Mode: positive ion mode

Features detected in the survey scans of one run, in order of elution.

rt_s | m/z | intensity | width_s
305 | 112.959 | 1.6e1 | 5
306 | 114.970 | 1.4e1 | 6
307 | 111.978 | 2.2e1 | 7
309 | 569.179 | 4.2e1 | 4
309 | 112.012 | 1.5e1 | 10
310 | 594.257 | 3.5e1 | 3
311 | 800.171 | 2.2e1 | 4
311 | 145.932 | 1.5e1 | 5
311 | 114.967 | 1.2e1 | 8
312 | 159.962 | 1.6e1 | 4
312 | 315.228 | 1.6e1 | 4
313 | 434.121 | 5.0e1 | 5
313 | 191.141 | 2.1e1 | 4
313 | 169.981 | 1.1e1 | 5
314 | 761.273 | 1.5e1 | 4
314 | 171.992 | 1.1e1 | 3
314 | 128.951 | 4.9e1 | 18
314 | 112.016 | 2.0e1 | 6
314 | 157.999 | 1.4e1 | 7
315 | 115.963 | 1.5e1 | 7
316 | 892.177 | 1.7e1 | 4
316 | 100.508 | 1.1e1 | 9
317 | 163.038 | 1.3e1 | 2
317 | 1351.339 | 1.7e1 | 4
318 | 1530.295 | 5.3e1 | 4
318 | 590.069 | 3.5e1 | 5
318 | 354.085 | 3.3e1 | 4
318 | 1043.165 | 1.7e1 | 3
318 | 858.166 | 1.1e1 | 5
319 | 757.191 | 5.9e1 | 4
319 | 1007.235 | 4.3e1 | 4
319 | 522.245 | 3.3e1 | 5
319 | 759.200 | 1.3e1 | 4
319 | 114.966 | 9.1e0 | 6
319 | 1008.202 | 3.9e1 | 3
319 | 497.157 | 3.4e1 | 3
319 | 547.064 | 1.2e1 | 5
320 | 301.064 | 2.5e1 | 3
320 | 593.054 | 1.8e1 | 5
321 | 469.036 | 1.7e1 | 3
